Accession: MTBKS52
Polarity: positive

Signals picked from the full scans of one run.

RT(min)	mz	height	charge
6.87	112.955	8.9e0	-
6.88	110.509	3.0e0	-
6.89	124.959	4.1e0	-
6.92	153.997	1.0e1	-
6.93	117.940	1.0e1	-
6.95	111.523	2.1e1	-
6.95	112.514	8.1e0	-
6.98	113.967	4.9e1	-
6.98	102.088	5.1e0	-
6.99	114.973	1.6e1	-
6.99	101.045	7.3e0	-
7.00	143.045	5.8e0	-
7.01	110.017	3.8e1	-
7.01	139.986	1.5e1	-
7.02	115.978	8.1e0	-
7.02	131.970	4.6e0	-
7.03	186.959	8.1e1	-
7.03	154.965	1.1e1	-
7.03	101.068	6.1e0	-
7.04	158.002	2.8e1	-
7.04	145.948	1.8e1	-
7.04	112.956	7.9e0	-
7.07	102.097	1.1e1	-
7.07	102.508	5.1e0	-
7.07	170.991	4.1e0	-
7.11	152.990	5.1e0	-
7.11	275.873	4.1e0	-
7.12	100.011	6.1e0	-
7.12	131.997	5.1e0	-
7.13	156.972	3.0e1	-
7.13	101.060	1.0e1	-
7.13	114.987	9.1e0	-
7.15	111.519	1.6e1	-
7.16	141.960	5.5e1	-
7.16	147.046	6.1e0	-
7.17	112.019	6.2e1	-
7.17	139.994	1.2e1	-
7.17	165.983	9.1e0	-
7.18	193.055	5.1e0	-
7.19	158.022	2.0e1	-
7.21	102.506	6.1e0	-
7.21	148.968	5.8e0	-
7.22	101.048	1.1e1	-
7.22	315.232	8.1e0	-
7.25	128.956	4.7e1	-
7.25	139.023	1.5e1	-
7.26	113.968	5.6e1	-
7.26	241.891	3.0e1	-
7.26	117.932	7.1e0	-
7.26	238.943	7.1e0	-
7.27	159.971	2.3e1	-
7.27	112.965	8.4e0	-
7.28	112.018	7.8e1	-
7.28	143.047	7.9e0	-
7.30	303.880	1.8e1	-
7.30	114.971	9.1e0	-
7.30	147.041	7.1e0	-
7.31	115.963	1.0e1	-
7.33	128.953	5.2e1	-
7.33	182.976	2.8e1	-
7.35	112.975	1.0e1	-
7.37	114.977	1.3e1	-
7.37	193.909	5.1e0	-
7.39	275.883	8.1e0	-
7.40	128.957	4.8e1	-
7.41	115.974	8.1e0	-
7.42	139.977	1.2e1	-
7.42	110.516	6.1e0	-
7.42	473.135	2.7e1	-
7.42	149.958	2.3e1	-
7.42	112.522	1.2e1	-
7.42	147.048	6.1e0	-
7.42	151.972	5.1e0	-
7.44	102.029	1.1e1	-
7.45	113.021	1.3e1	-
7.45	101.070	1.3e1	-
7.46	156.978	3.5e1	-
7.46	100.510	2.2e1	-
7.46	143.964	1.9e1	-
7.46	145.957	1.0e1	-
7.48	111.513	1.2e1	-
7.49	241.897	2.5e1	-
7.49	102.008	1.4e1	-
7.50	154.977	2.0e1	-
7.51	114.967	7.1e0	-
7.53	110.014	3.4e1	-
7.53	172.983	1.8e1	-
7.53	169.976	2.5e1	-
7.54	165.127	2.1e1	-
7.54	145.964	7.7e0	-
7.54	202.942	6.1e0	-
7.55	199.991	1.6e1	-
7.56	130.013	1.4e1	-
7.56	142.963	8.1e0	-
7.57	139.019	1.0e1	-
7.58	149.957	1.6e1	-
7.58	140.986	8.1e0	-
7.59	113.964	4.7e1	-
7.59	201.007	1.7e1	-
7.59	303.888	2.8e1	-
7.59	140.959	1.1e1	-
7.61	110.021	5.2e1	-
7.62	112.022	6.5e1	-
7.62	112.960	1.4e1	-
7.63	111.524	2.5e1	-
7.64	143.954	1.7e1	-
7.64	141.966	7.1e1	-
7.65	172.976	1.9e1	-
7.65	117.937	1.2e1	-
7.66	139.995	1.9e1	-
7.66	254.928	6.1e0	-
7.67	130.011	1.3e1	-
7.68	267.084	1.5e1	-
7.68	114.970	6.1e0	-
7.68	165.986	5.1e0	-
7.69	154.994	3.4e1	-
7.70	110.016	5.6e1	-
7.70	171.992	3.5e1	-
7.70	369.014	1.0e1	-
7.72	129.037	8.1e0	-
7.73	172.969	1.4e1	-
7.74	115.964	8.8e0	-
7.77	128.958	4.5e1	-
7.77	241.890	3.5e1	-
7.79	102.010	1.0e1	-
7.80	110.020	6.2e1	-
7.80	158.002	3.5e1	-
7.80	282.890	9.1e0	-
7.80	137.968	6.1e0	-
7.81	145.931	1.7e1	-
7.81	130.006	1.1e1	-
7.81	110.522	8.1e0	-
7.82	208.928	4.1e0	-
7.83	139.021	1.6e1	-
7.83	145.969	9.1e0	-
7.83	125.956	4.1e0	-
7.84	111.983	1.5e1	-
7.87	201.012	1.6e1	-
7.89	114.978	1.7e1	-
7.89	112.520	1.6e1	-
7.90	567.315	8.0e1	-
7.90	113.020	1.6e1	-
7.92	100.511	3.1e1	-
7.92	131.973	8.1e0	-
7.93	602.319	1.3e1	-
7.94	145.926	9.1e0	-
7.96	684.236	1.9e1	-
7.97	148.978	9.1e0	-
7.97	113.025	8.6e0	-
7.98	111.518	2.7e1	-
7.98	130.015	1.5e1	-
8.00	144.987	1.1e1	-
8.01	156.964	2.4e1	-
8.02	302.250	8.1e0	-
8.02	100.507	3.1e1	-
8.02	680.246	1.0e1	-
8.02	102.094	4.1e0	-
8.03	112.018	8.9e1	-
8.03	102.008	8.8e0	-
8.05	159.971	3.6e1	-
8.05	110.517	1.0e1	-
8.06	113.021	1.4e1	-
8.06	140.969	1.0e1	-
8.06	117.946	8.5e0	-
8.06	167.996	3.0e0	-
8.08	154.999	2.9e1	-
8.08	110.526	1.5e1	-
8.08	112.016	7.5e1	-
8.08	128.959	4.8e1	-
8.09	111.980	1.4e1	-
8.10	102.025	1.7e1	-
8.10	149.038	5.1e0	-
8.12	100.011	7.1e0	-
8.13	119.062	1.2e1	-
8.13	149.961	2.9e1	-
8.13	100.512	2.5e1	-
8.14	176.968	1.5e1	-
8.17	141.964	6.9e1	-
8.17	128.953	4.9e1	-
8.17	126.976	7.1e0	-
8.18	130.012	1.4e1	-
8.19	111.980	1.6e1	-
8.19	166.991	7.2e0	-
8.21	113.016	1.4e1	-
8.21	101.053	1.2e1	-
8.21	109.025	7.1e0	-
8.22	201.008	2.6e1	-
8.22	130.006	1.0e1	-
8.23	184.982	4.2e1	-
8.24	145.937	1.5e1	-
8.24	313.886	3.0e0	-
8.24	250.177	1.7e1	-
8.24	187.947	9.2e0	-
8.25	100.520	1.7e1	-
8.25	282.919	9.1e0	-
8.25	221.076	5.1e0	-
8.26	157.996	2.1e1	-
8.27	113.967	4.7e1	-
8.27	238.953	7.1e0	-
8.27	276.901	5.1e0	-
